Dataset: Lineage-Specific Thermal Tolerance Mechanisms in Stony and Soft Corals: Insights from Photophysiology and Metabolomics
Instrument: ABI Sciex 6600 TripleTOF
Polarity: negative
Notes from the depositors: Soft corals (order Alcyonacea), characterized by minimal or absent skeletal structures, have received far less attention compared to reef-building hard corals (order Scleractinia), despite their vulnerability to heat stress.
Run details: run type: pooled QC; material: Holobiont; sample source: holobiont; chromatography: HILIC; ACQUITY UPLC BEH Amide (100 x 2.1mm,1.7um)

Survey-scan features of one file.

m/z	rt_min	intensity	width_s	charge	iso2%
949.562	2.71	8.8e6	5	1	-
951.579	2.71	7.2e6	5	1	-
953.590	2.71	4.8e6	3	1	23
941.503	2.71	4.1e6	4	1	-
215.033	2.71	3.8e6	27	-	-
483.273	2.71	2.5e6	3	-	-
1007.514	2.71	1.9e6	8	-	-
243.992	2.71	1.5e6	10	-	-
202.828	2.71	8.3e5	10	-	-
182.979	2.71	7.2e5	3	-	-
181.000	2.71	7.2e5	23	-	-
205.037	2.71	6.9e5	13	-	-
627.285	2.72	5.1e6	3	1	-
96.922	2.72	4.1e6	15	-	-
108.902	2.72	2.4e6	16	-	-
1009.526	2.72	1.7e6	14	1	60
439.138	2.72	1.7e6	5	-	-
497.326	2.72	1.6e6	3	-	-
919.519	2.72	1.5e6	4	-	-
983.512	2.72	1.1e6	11	1	77
981.502	2.72	9.1e5	5	-	-
262.784	2.72	7.6e5	10	-	-
660.461	2.72	7.5e5	5	-	-
124.991	2.73	1.4e7	20	-	-
155.911	2.73	7.5e6	12	-	-
148.864	2.73	7.1e6	15	-	-
925.564	2.73	3.5e6	5	1	43
923.547	2.73	3.1e6	5	1	-
110.899	2.73	1.6e6	16	-	-
204.825	2.73	1.3e6	6	-	-
217.030	2.73	1.2e6	26	-	-
182.049	2.73	1.2e6	5	-	-
329.233	2.73	1.1e6	9	-	-
256.767	2.73	6.9e5	10	-	-
129.893	2.74	7.8e6	25	-	-
157.908	2.74	5.6e6	13	1	27
921.535	2.74	2.8e6	5	1	-
170.024	2.74	2.0e6	5	-	-
483.310	2.74	1.0e6	3	-	-
135.044	2.74	8.0e5	4	-	-
246.021	2.75	8.1e6	9	-	-
150.861	2.75	9.7e5	13	-	-
265.058	2.75	9.1e5	13	-	-
505.300	2.76	3.1e6	4	1	-
248.018	2.76	3.0e6	9	-	-
401.157	2.76	2.5e6	3	-	-
1025.523	2.76	2.4e6	8	1	45
1023.510	2.76	1.8e6	9	1	-
469.294	2.76	1.6e6	3	-	-
583.317	2.76	1.5e6	3	-	-
495.080	2.76	1.4e6	3	-	-
497.077	2.76	1.3e6	3	-	-
340.115	2.76	1.2e6	6	-	-
184.935	2.76	1.0e6	15	-	-
710.454	2.76	7.6e5	4	-	-
373.275	2.77	8.3e5	3	-	-
471.921	2.77	7.6e5	3	-	-
581.301	2.78	7.6e6	3	1	-
486.250	2.78	5.8e6	3	-	-
191.046	2.78	2.2e6	4	-	-
365.980	2.78	1.5e6	3	-	-
182.049	2.78	1.4e6	8	-	-
691.301	2.78	1.4e6	4	-	-
316.067	2.78	1.2e6	5	-	-
306.037	2.78	1.2e6	3	-	-
298.057	2.78	1.1e6	3	-	-
335.223	2.78	1.0e6	6	-	-
254.067	2.78	9.1e5	4	-	-
363.983	2.80	3.1e6	4	-	-
182.938	2.80	2.4e6	17	-	-
999.506	2.80	1.6e6	10	1	58
466.149	2.80	1.6e6	6	-	-
579.285	2.80	1.0e6	3	-	-
532.305	2.80	8.2e5	5	-	-
997.492	2.80	7.9e5	7	-	-
243.062	2.81	1.1e7	10	1	-
417.152	2.81	4.5e6	3	1	-
371.110	2.81	2.8e6	21	-	-
257.078	2.81	8.0e5	5	-	-
613.230	2.82	4.5e6	3	1	54
511.074	2.82	2.3e6	3	1	103
649.208	2.82	1.9e6	3	-	-
636.303	2.82	1.9e6	3	-	-
651.206	2.82	1.8e6	3	-	-
327.218	2.82	1.1e6	17	-	-
981.496	2.82	7.3e5	10	-	-
553.269	2.83	2.0e6	4	1	-
577.269	2.83	1.6e6	3	-	-
221.104	2.83	7.4e5	7	-	-
696.665	2.83	7.4e5	19	-	-
86.001	2.84	8.0e5	3	-	-
325.202	2.84	6.8e5	18	-	-
673.171	2.85	2.4e6	3	1	38
281.162	2.85	7.7e5	9	-	-
302.088	2.86	1.2e6	3	-	-
159.030	2.87	1.4e7	24	1	-
194.046	2.87	6.6e6	4	-	-
97.030	2.87	5.2e6	5	-	-
186.041	2.87	4.7e6	24	1	-
270.110	2.87	3.6e6	3	-	-
243.099	2.87	2.4e6	3	-	-
173.005	2.87	1.3e6	5	-	-
716.177	2.87	1.1e6	4	1	50
527.254	2.88	9.3e6	3	1	-
171.008	2.88	3.9e6	5	-	-
213.017	2.88	3.1e6	27	-	-
204.051	2.88	2.3e6	6	-	-
243.029	2.88	1.5e6	5	-	-
797.654	2.88	1.4e6	9	1	-
215.014	2.88	1.2e6	7	-	-
837.008	2.88	1.1e6	4	-	-
847.646	2.88	1.1e6	9	1	60
722.318	2.88	1.0e6	13	-	-
695.334	2.88	8.2e5	19	-	-
845.631	2.88	7.9e5	5	-	-
695.999	2.88	7.4e5	17	-	-
86.001	2.88	7.3e5	5	-	-
242.032	2.88	6.9e5	5	-	-
678.415	2.89	8.0e6	3	1	33
453.334	2.89	6.9e6	3	1	-
628.423	2.89	6.7e6	3	1	-
177.041	2.89	5.7e6	7	-	-
658.172	2.89	5.4e6	5	1	55
84.009	2.89	2.6e6	6	-	-
409.311	2.89	1.9e6	3	-	-
136.028	2.89	1.6e6	5	-	-
1054.014	2.89	8.8e5	17	-	-
795.639	2.89	7.8e5	4	-	-
1011.765	2.89	6.8e5	7	-	-
360.039	2.91	4.7e6	3	1	-
301.104	2.91	2.7e6	3	-	-
197.973	2.91	1.5e6	24	-	-
219.081	2.91	1.5e6	5	-	-
258.098	2.91	1.4e6	3	-	-
395.027	2.91	1.2e6	3	-	-
769.624	2.91	6.9e5	5	-	-
123.949	2.91	6.9e5	23	-	-
392.110	2.92	1.0e6	3	-	-
942.515	2.92	7.8e5	9	-	-
87.973	2.93	1.9e6	24	-	-
202.036	2.93	1.2e6	7	-	-
297.019	2.94	8.2e5	3	-	-
720.302	2.94	7.8e5	11	-	-
497.660	2.94	6.8e5	12	-	-
253.029	2.95	4.4e6	4	1	-
345.130	2.95	2.1e6	5	-	-
945.010	2.95	1.2e6	7	1	-
229.083	2.95	1.1e6	3	-	-
256.094	2.95	1.0e6	3	-	-
498.991	2.95	1.0e6	18	-	-
715.576	2.96	3.1e6	5	1	-
765.569	2.96	2.0e6	5	1	46
173.009	2.96	2.0e6	7	-	-
330.481	2.96	9.9e5	21	-	-
1052.016	2.96	9.1e5	20	-	-
129.019	2.97	8.7e6	5	-	-
142.973	2.97	3.5e6	23	-	-
302.066	2.97	2.6e6	9	-	-
85.029	2.97	2.4e6	5	-	-
71.014	2.97	1.9e6	6	-	-
376.945	2.97	1.8e6	4	-	-
389.210	2.97	1.8e6	3	-	-
89.970	2.97	1.6e6	24	-	-
147.030	2.97	9.0e5	5	-	-
115.004	2.97	8.4e5	9	-	-
309.207	2.97	8.3e5	5	-	-
837.341	2.97	8.2e5	9	-	-
687.545	2.98	8.6e6	4	1	11
737.538	2.98	5.7e6	4	1	33
308.089	2.98	3.7e6	10	-	-
359.146	2.98	3.1e6	4	-	-
72.943	2.98	2.8e6	24	-	-
424.931	2.98	2.3e6	5	-	-
193.979	2.98	2.1e6	23	-	-
487.253	2.98	2.1e6	10	-	-
294.073	2.98	1.8e6	10	-	-
686.285	2.98	1.5e6	10	-	-
661.155	2.98	1.5e6	3	-	-
378.943	2.98	1.3e6	5	-	-
238.036	2.98	1.2e6	11	-	-
224.056	2.98	9.6e5	11	-	-
376.115	2.98	9.1e5	10	-	-
836.009	2.98	8.7e5	20	-	-
177.067	2.98	8.2e5	5	-	-
86.001	2.98	8.2e5	8	-	-
390.131	2.98	7.9e5	10	-	-
223.036	2.98	7.8e5	9	-	-
304.063	2.98	7.0e5	13	-	-
336.084	2.98	6.7e5	3	-	-
120.009	2.99	4.8e6	3	-	-
112.040	2.99	4.4e6	11	-	-
70.946	2.99	3.7e6	24	-	-
195.976	2.99	2.7e6	24	-	-
166.051	2.99	2.4e6	11	-	-
659.157	2.99	2.0e6	3	-	-
366.131	2.99	1.5e6	6	-	-
657.140	2.99	1.4e6	5	1	-
838.007	2.99	1.3e6	22	1	56
144.970	2.99	1.1e6	22	-	-
329.483	2.99	9.5e5	17	-	-
498.325	2.99	8.6e5	24	-	-
208.062	2.99	8.3e5	7	-	-
785.003	2.99	7.5e5	16	-	-
140.976	3.00	3.4e6	24	-	-
980.013	3.00	1.1e6	12	-	-
192.067	3.00	7.8e5	3	-	-
499.657	3.00	7.7e5	21	-	-
429.297	3.02	6.7e6	3	1	-
405.278	3.02	2.9e6	11	-	-
654.296	3.02	1.5e6	4	-	-
249.028	3.02	1.4e6	11	-	-
283.243	3.02	1.2e6	3	-	-
656.292	3.02	1.1e6	3	-	-
136.863	3.02	1.0e6	13	-	-
1050.019	3.02	9.1e5	20	-	-
148.077	3.02	8.1e5	3	-	-
708.235	3.02	7.9e5	5	-	-
694.002	3.02	7.8e5	21	-	-
518.240	3.02	7.6e5	5	-	-
982.010	3.02	7.0e5	19	-	-
239.068	3.02	7.0e5	5	-	-
501.286	3.03	8.5e6	3	1	-
138.020	3.03	8.5e6	3	-	-
165.031	3.03	7.6e6	3	-	-
620.381	3.03	2.7e6	3	1	-
194.046	3.03	2.4e6	5	-	-
322.105	3.03	2.2e6	3	-	-
110.025	3.03	2.1e6	5	-	-
602.302	3.03	2.1e6	4	-	-
122.025	3.03	1.6e6	5	-	-
603.365	3.03	1.2e6	3	-	-
287.054	3.03	1.1e6	10	-	-
604.299	3.03	1.1e6	5	-	-
706.237	3.03	9.8e5	4	-	-
692.256	3.03	9.0e5	3	-	-
979.349	3.03	8.2e5	15	-	-
707.243	3.03	8.1e5	4	-	-
139.040	3.03	7.4e5	11	-	-
415.281	3.04	1.2e6	3	-	-
694.668	3.04	1.0e6	6	-	-
465.299	3.04	9.1e5	13	-	-
945.512	3.04	8.5e5	17	-	-
492.346	3.05	1.0e7	4	1	-
486.250	3.05	6.9e6	10	-	-
153.032	3.05	3.3e6	3	-	-
166.015	3.05	2.9e6	6	-	-
248.952	3.05	1.7e6	2	-	-
560.166	3.05	1.7e6	12	-	-
246.955	3.05	1.7e6	3	-	-
283.039	3.05	1.4e6	3	-	-
198.041	3.05	1.3e6	10	-	-
237.088	3.05	1.1e6	11	-	-
189.067	3.05	1.1e6	8	-	-
449.134	3.05	1.1e6	11	-	-
462.990	3.05	1.0e6	15	-	-
574.181	3.05	8.3e5	24	-	-
1105.020	3.05	7.5e5	5	-	-
337.104	3.05	7.5e5	10	-	-
444.118	3.05	7.5e5	7	-	-
394.126	3.05	7.0e5	17	-	-
693.296	3.05	6.7e5	12	-	-
196.062	3.06	2.7e6	10	-	-
130.051	3.06	1.6e6	4	-	-
470.255	3.06	1.2e6	9	-	-
883.534	3.06	9.2e5	7	1	-
167.046	3.07	1.3e7	3	-	-
478.331	3.07	7.9e6	3	1	-
251.079	3.07	5.3e6	5	-	-
885.550	3.07	3.8e6	7	1	-
132.868	3.07	3.1e6	17	-	-
134.865	3.07	2.4e6	15	-	-
263.031	3.07	1.3e6	7	-	-
178.018	3.07	1.1e6	3	-	-
112.999	3.08	8.8e6	13	-	-
551.244	3.08	5.1e6	5	1	-
331.115	3.08	4.3e6	3	-	-
115.040	3.08	1.5e6	14	-	-
483.309	3.08	1.2e6	10	-	-
181.026	3.08	1.1e6	5	-	-
253.047	3.08	1.0e6	3	-	-
225.052	3.08	7.6e5	3	-	-
88.004	3.09	4.1e6	10	-	-
253.029	3.09	3.6e6	3	-	-
128.010	3.09	3.2e6	11	-	-
435.118	3.09	1.5e6	10	-	-
279.099	3.09	1.4e6	9	-	-
154.051	3.09	9.3e5	13	-	-
980.680	3.09	8.9e5	20	-	-
160.842	3.09	7.0e5	11	-	-
162.839	3.09	6.8e5	6	-	-
131.035	3.10	1.5e7	3	-	-
204.051	3.10	1.5e7	3	-	-
75.009	3.10	8.7e6	9	-	-
101.024	3.10	7.4e6	3	-	-
474.344	3.10	7.2e6	3	1	-
524.336	3.10	5.2e6	3	1	38
346.024	3.10	4.9e6	3	-	-
252.063	3.10	2.4e6	3	-	-
145.014	3.10	2.1e6	4	-	-
162.031	3.10	1.9e6	4	-	-
558.238	3.10	1.6e6	4	-	-
284.078	3.10	1.1e6	12	-	-
561.238	3.10	1.1e6	11	1	-
73.029	3.10	1.1e6	5	-	-
142.051	3.10	1.0e6	3	-	-
560.235	3.10	9.8e5	4	-	-
198.954	3.10	8.6e5	16	-	-
574.215	3.10	8.3e5	4	-	-
180.016	3.11	1.1e7	3	-	-
450.299	3.11	8.2e6	3	1	-
232.971	3.11	7.1e6	3	-	-
500.279	3.11	6.7e6	3	-	-
552.310	3.11	3.8e6	3	1	-
234.968	3.11	2.8e6	3	-	-
602.302	3.11	2.8e6	3	-	-
179.032	3.11	2.1e6	3	-	-
161.036	3.11	2.1e6	3	-	-
303.233	3.11	1.6e6	4	-	-
361.125	3.11	1.2e6	3	-	-
887.560	3.11	1.1e6	7	-	-
522.274	3.11	9.5e5	4	-	-
138.031	3.11	8.0e5	45	-	-
528.310	3.13	2.3e6	4	-	-
100.004	3.13	2.3e6	193	-	-
297.040	3.13	1.4e6	3	-	-
237.052	3.13	1.3e6	18	-	-
578.303	3.13	1.3e6	3	-	-
542.240	3.13	1.1e6	3	-	-
210.089	3.13	9.0e5	3	-	-
205.025	3.13	6.7e5	8	-	-
99.020	3.14	1.3e7	17	-	-
155.911	3.14	1.1e7	3	-	-
157.908	3.14	9.9e6	3	1	26
508.341	3.14	4.6e6	3	1	-
98.025	3.14	4.1e6	56	-	-
111.020	3.14	3.0e6	208	-	-
156.912	3.14	2.7e6	4	-	-
558.334	3.14	2.0e6	3	-	-
178.927	3.14	1.8e6	3	-	-
180.924	3.14	1.7e6	3	-	-
436.284	3.14	1.5e6	4	-	-
168.914	3.14	1.5e6	9	-	-
112.923	3.14	1.2e6	14	-	-
123.902	3.14	1.2e6	5	-	-
256.023	3.14	1.1e6	8	-	-
169.834	3.14	1.1e6	6	-	-
209.082	3.14	1.0e6	4	-	-
86.001	3.14	1.0e6	108	-	-
238.012	3.14	9.7e5	3	-	-
167.837	3.14	9.6e5	5	-	-
141.895	3.14	7.1e5	22	-	-
176.981	3.15	2.3e6	17	-	-
118.965	3.15	1.8e6	55	-	-
154.934	3.15	1.8e6	5	-	-
582.378	3.15	1.6e6	3	-	-
261.134	3.15	9.2e5	4	-	-
246.990	3.15	8.0e5	5	-	-
248.987	3.15	7.6e5	4	-	-
565.363	3.15	6.9e5	3	-	-
103.040	3.15	6.8e5	3	-	-
107.025	3.16	1.2e7	2	1	-
151.015	3.16	9.9e6	2	1	-
506.326	3.16	2.8e6	4	-	-
279.970	3.16	2.4e6	5	-	-
117.021	3.16	2.0e6	180	-	-
192.959	3.16	2.0e6	20	-	-
153.067	3.16	1.8e6	7	-	-
580.363	3.16	1.3e6	3	-	-
226.972	3.16	1.3e6	5	-	-
178.978	3.16	1.1e6	17	-	-
655.519	3.16	1.1e6	4	1	-
256.945	3.16	1.0e6	4	-	-
110.961	3.16	9.5e5	3	-	-
170.911	3.16	9.3e5	11	-	-
112.015	3.17	5.0e6	70	-	-
90.010	3.17	4.7e6	5	-	-
109.041	3.17	2.7e6	5	-	-
105.046	3.17	2.6e6	141	-	-
114.020	3.17	1.7e6	189	-	-
153.869	3.17	1.3e6	10	-	-
508.377	3.17	1.0e6	5	-	-
136.976	3.17	9.6e5	4	-	-
155.866	3.17	8.3e5	8	-	-
554.303	3.17	7.2e5	8	-	-
412.986	3.18	3.7e6	3	1	-
124.052	3.18	3.1e6	77	-	-
504.310	3.18	2.7e6	5	1	-
113.036	3.18	2.7e6	91	-	-
216.987	3.18	2.6e6	4	-	-
434.967	3.18	2.1e6	3	-	-
292.973	3.18	1.8e6	4	-	-
94.030	3.18	1.5e6	5	-	-
450.944	3.18	1.5e6	3	-	-
578.347	3.18	1.5e6	3	-	-
139.897	3.18	1.4e6	17	-	-
191.007	3.18	9.6e5	3	-	-
268.929	3.18	8.9e5	4	-	-
561.331	3.18	7.5e5	4	-	-
568.399	3.19	1.3e7	3	1	6
641.503	3.19	8.8e6	4	1	11
